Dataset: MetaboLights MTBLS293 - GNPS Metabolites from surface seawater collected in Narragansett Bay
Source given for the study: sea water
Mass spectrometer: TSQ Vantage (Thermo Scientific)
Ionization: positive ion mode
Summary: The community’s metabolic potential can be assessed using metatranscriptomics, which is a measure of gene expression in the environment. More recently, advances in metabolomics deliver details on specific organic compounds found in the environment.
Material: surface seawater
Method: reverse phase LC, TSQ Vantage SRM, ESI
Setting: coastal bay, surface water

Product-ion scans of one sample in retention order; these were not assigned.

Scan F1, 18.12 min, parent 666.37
peak	m/e	INTENSITY
1	221.18	25
2	233.29	57
3	255.26	48
4	288.37	18
5	313.28	25
6	317.07	19
7	324.75	17
8	359.41	24
9	474.50	33
10	494.12	15
11	586.21	19
12	604.18	29
13	606.69	41
14	607.43	100
15	608.74	95
16	628.18	23
17	634.37	39
18	648.90	73

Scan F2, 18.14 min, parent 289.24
peak	m/e	INTENSITY
1	137.04	6
2	145.06	7
3	156.97	6
4	173.07	14
5	175.14	8
6	187.08	16
7	199.15	6
8	211.17	6
9	215.17	26
10	225.03	6
11	229.15	11
12	243.18	8
13	247.08	8
14	247.73	19
15	253.17	9
16	271.08	100
17	280.27	7
18	289.38	6

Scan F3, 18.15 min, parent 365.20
peak	m/e	INTENSITY
1	201.13	9
2	203.12	9
3	217.31	11
4	219.24	12
5	231.14	15
6	249.31	4
7	305.10	8
8	306.98	4
9	311.32	11
10	319.28	13
11	321.25	4
12	323.72	11
13	329.18	25
14	329.89	5
15	333.08	13
16	337.31	4
17	347.21	100
18	365.36	5

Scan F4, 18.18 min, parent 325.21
peak	m/e	INTENSITY
1	185.11	2
2	204.94	2
3	211.91	3
4	213.15	3
5	225.08	3
6	226.38	2
7	233.17	4
8	268.20	17
9	269.14	100
10	270.88	2
11	279.15	2
12	280.12	5
13	283.15	2
14	289.21	4
15	293.08	2
16	307.09	37
17	308.23	2
18	325.26	14

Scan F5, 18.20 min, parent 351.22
peak	m/e	INTENSITY
1	168.83	3
2	185.19	12
3	187.06	4
4	191.14	3
5	195.09	6
6	211.15	3
7	217.33	4
8	219.02	8
9	241.25	3
10	261.23	3
11	279.42	7
12	287.45	4
13	297.15	26
14	315.18	35
15	323.11	4
16	333.14	100
17	342.17	3
18	351.34	3

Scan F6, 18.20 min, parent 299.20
peak	m/e	INTENSITY
1	133.08	5
2	161.04	5
3	167.19	7
4	185.13	12
5	190.92	5
6	195.12	7
7	199.30	9
8	215.21	4
9	225.06	7
10	227.11	5
11	239.16	21
12	253.25	15
13	263.15	46
14	271.22	9
15	280.29	5
16	281.09	100
17	289.78	4
18	299.05	22

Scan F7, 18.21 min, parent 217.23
peak	m/e	INTENSITY
1	72.97	13
2	122.99	24
3	129.05	15
4	142.11	15
5	143.05	33
6	144.95	21
7	156.14	14
8	161.08	41
9	171.06	27
10	172.12	19
11	174.96	34
12	175.88	57
13	189.31	29
14	190.22	15
15	196.26	78
16	199.11	100
17	204.71	24
18	217.07	81

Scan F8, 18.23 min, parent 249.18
peak	m/e	INTENSITY
1	131.06	6
2	137.05	5
3	151.10	7
4	157.07	5
5	160.78	8
6	162.90	5
7	172.51	6
8	173.18	5
9	175.10	71
10	192.62	25
11	193.17	13
12	207.11	6
13	213.00	11
14	219.00	7
15	221.15	5
16	231.12	100
17	240.25	6
18	249.35	8

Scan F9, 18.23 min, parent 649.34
peak	m/e	INTENSITY
1	295.81	94
2	299.25	45
3	332.28	23
4	341.17	33
5	357.22	56
6	357.92	56
7	382.88	69
8	406.44	25
9	527.41	41
10	550.74	31
11	571.30	22
12	590.82	32
13	602.22	100
14	606.42	49
15	610.82	60
16	620.72	18
17	631.40	100
18	634.13	26

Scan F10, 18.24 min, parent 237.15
peak	m/e	INTENSITY
1	145.05	7
2	149.03	9
3	159.16	18
4	167.12	16
5	175.23	6
6	177.12	7
7	179.02	7
8	183.24	23
9	187.03	7
10	191.16	10
11	195.11	19
12	195.92	18
13	201.25	23
14	208.08	10
15	209.24	7
16	217.05	7
17	219.09	100
18	237.11	13

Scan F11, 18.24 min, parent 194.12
peak	m/e	INTENSITY
1	57.92	10
2	99.82	2
3	107.28	1
4	134.99	36
5	137.99	2
6	140.08	2
7	149.01	3
8	151.92	5
9	152.87	100
10	159.31	2
11	165.99	7
12	170.65	3
13	173.36	4
14	174.72	1
15	176.02	4
16	177.05	1
17	178.85	2
18	194.21	13

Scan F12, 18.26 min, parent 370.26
peak	m/e	INTENSITY
1	173.20	46
2	180.25	31
3	203.03	34
4	221.90	27
5	235.99	40
6	259.15	31
7	266.16	51
8	299.25	44
9	305.16	46
10	313.32	24
11	325.25	24
12	327.95	50
13	329.14	69
14	334.06	25
15	334.82	48
16	351.30	32
17	352.23	86
18	352.96	100

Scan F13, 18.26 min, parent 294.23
peak	m/e	INTENSITY
1	103.97	1
2	153.97	2
3	171.10	2
4	184.14	2
5	194.30	2
6	200.09	1
7	216.99	4
8	220.09	4
9	220.63	2
10	249.18	3
11	252.78	9
12	258.96	3
13	264.32	2
14	266.18	2
15	272.89	2
16	276.15	7
17	276.98	100
18	294.23	19

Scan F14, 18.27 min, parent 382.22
peak	m/e	INTENSITY
1	197.13	10
2	223.37	27
3	274.07	20
4	276.12	23
5	279.16	30
6	301.44	21
7	313.17	31
8	315.23	48
9	332.42	14
10	334.76	22
11	337.29	38
12	340.90	14
13	346.96	21
14	358.70	20
15	363.33	15
16	364.11	59
17	364.72	65
18	365.28	100

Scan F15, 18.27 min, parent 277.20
peak	m/e	INTENSITY
1	149.06	5
2	171.09	100
3	174.95	4
4	192.94	6
5	194.75	4
6	202.99	5
7	212.85	5
8	231.10	8
9	235.21	19
10	235.88	8
11	241.19	13
12	249.05	10
13	255.97	6
14	256.52	4
15	258.50	5
16	259.11	62
17	264.30	4
18	277.39	6

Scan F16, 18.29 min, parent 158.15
peak	m/e	INTENSITY
1	57.01	2
2	73.90	2
3	102.00	51
4	106.96	4
5	116.08	5
6	116.81	16
7	130.14	2
8	139.92	1
9	141.04	1
10	158.06	100

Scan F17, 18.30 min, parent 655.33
peak	m/e	INTENSITY
1	187.34	24
2	197.16	26
3	225.39	22
4	239.16	22
5	255.38	46
6	279.32	14
7	331.17	50
8	415.09	31
9	457.00	22
10	475.30	44
11	493.19	100
12	497.26	15
13	536.56	17
14	572.86	36
15	611.25	22
16	619.20	29
17	622.73	27
18	637.09	15

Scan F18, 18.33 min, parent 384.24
peak	m/e	INTENSITY
1	156.23	20
2	169.22	15
3	201.02	12
4	204.97	18
5	233.09	55
6	251.11	16
7	258.00	17
8	269.14	24
9	277.36	27
10	283.81	20
11	305.67	16
12	313.11	98
13	331.35	100
14	342.95	29
15	349.08	80
16	366.17	37
17	367.07	35
18	375.20	35

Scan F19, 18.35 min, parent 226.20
peak	m/e	INTENSITY
1	84.30	3
2	99.99	96
3	101.01	100
4	126.01	10
5	127.09	11
6	132.33	4
7	134.06	3
8	143.09	8
9	144.09	21
10	165.99	3
11	170.19	4
12	184.07	4
13	185.02	25
14	205.23	4
15	208.09	16
16	211.28	6
17	214.56	6
18	226.10	76

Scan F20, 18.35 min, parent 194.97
peak	m/e	INTENSITY
1	57.98	7
2	88.92	6
3	121.00	3
4	123.15	3
5	132.92	10
6	134.93	36
7	136.15	6
8	138.09	3
9	152.91	7
10	153.80	100
11	159.07	3
12	166.10	2
13	167.24	2
14	174.14	2
15	176.35	4
16	177.06	18
17	183.11	4
18	195.08	8

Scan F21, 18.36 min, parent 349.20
peak	m/e	INTENSITY
1	136.90	8
2	152.18	5
3	199.45	10
4	229.25	8
5	253.16	6
6	257.22	11
7	266.40	8
8	267.25	5
9	268.21	13
10	274.84	6
11	278.37	5
12	281.21	7
13	295.16	6
14	299.22	25
15	303.26	10
16	305.18	10
17	313.08	37
18	331.05	100

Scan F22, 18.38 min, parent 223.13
peak	m/e	INTENSITY
1	109.13	4
2	121.03	6
3	148.94	12
4	162.95	20
5	163.87	4
6	176.94	100
7	179.18	6
8	181.06	9
9	181.95	23
10	187.06	5
11	195.04	6
12	202.02	8
13	202.97	4
14	204.58	5
15	205.15	44
16	207.09	8
17	210.33	5
18	223.05	28

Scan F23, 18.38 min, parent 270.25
peak	m/e	INTENSITY
1	199.32	6
2	208.31	6
3	214.15	6
4	216.18	8
5	220.22	9
6	225.24	60
7	226.01	25
8	227.18	7
9	228.18	8
10	228.95	22
11	234.19	32
12	241.10	7
13	242.13	9
14	243.27	17
15	252.16	100
16	253.17	4
17	258.36	11
18	270.40	36

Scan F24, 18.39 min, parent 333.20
peak	m/e	INTENSITY
1	111.11	6
2	137.00	8
3	163.11	18
4	174.80	7
5	179.18	7
6	185.31	20
7	199.22	8
8	214.18	12
9	245.16	6
10	261.31	11
11	278.86	9
12	287.13	8
13	297.29	25
14	305.16	8
15	314.69	13
16	315.28	100
17	316.06	12
18	333.25	13

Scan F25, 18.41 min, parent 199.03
peak	m/e	INTENSITY
1	68.99	23
2	78.98	22
3	81.00	33
4	82.93	78
5	92.94	37
6	95.07	42
7	96.95	71
8	100.00	22
9	106.91	40
10	110.91	34
11	113.95	22
12	121.05	31
13	124.96	18
14	128.18	23
15	157.93	56
16	163.09	35
17	181.09	40
18	199.17	100

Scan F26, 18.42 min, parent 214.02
peak	m/e	INTENSITY
1	87.94	22
2	93.91	35
3	95.00	13
4	118.95	31
5	128.01	10
6	132.01	10
7	157.33	22
8	158.09	35
9	163.20	25
10	168.00	36
11	171.13	25
12	172.90	100
13	182.01	11
14	186.14	22
15	195.03	17
16	196.23	49
17	197.24	16
18	214.11	47

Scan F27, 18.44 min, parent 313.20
peak	m/e	INTENSITY
1	162.24	6
2	171.84	8
3	191.16	9
4	204.98	18
5	211.18	9
6	216.88	7
7	218.27	18
8	238.98	7
9	243.09	10
10	259.28	9
11	267.11	33
12	268.30	19
13	270.50	7
14	271.27	15
15	271.88	13
16	277.06	32
17	295.08	100
18	313.35	34

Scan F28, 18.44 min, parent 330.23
peak	m/e	INTENSITY
1	105.11	5
2	154.96	7
3	172.09	12
4	194.07	10
5	213.02	5
6	238.73	20
7	244.14	25
8	259.43	15
9	267.17	16
10	273.70	5
11	284.12	7
12	285.35	46
13	288.59	7
14	294.00	18
15	298.28	36
16	312.21	60
17	313.01	100
18	330.01	16

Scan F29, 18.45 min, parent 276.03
peak	m/e	INTENSITY
1	121.12	4
2	155.06	4
3	194.98	5
4	207.15	6
5	215.04	100
6	215.61	5
7	216.15	51
8	235.01	92
9	239.24	6
10	243.99	6
11	245.14	4
12	246.28	3
13	248.30	4
14	257.14	4
15	258.08	9
16	259.00	3
17	267.07	7
18	276.17	39

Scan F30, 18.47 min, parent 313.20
peak	m/e	INTENSITY
1	104.87	3
2	185.20	3
3	194.87	13
4	204.28	7
5	207.00	5
6	258.09	15
7	268.24	8
8	269.17	30
9	269.91	4
10	272.77	24
11	278.30	6
12	279.37	10
13	282.20	15
14	291.67	5
15	296.06	100
16	296.95	34
17	304.74	6
18	313.40	13
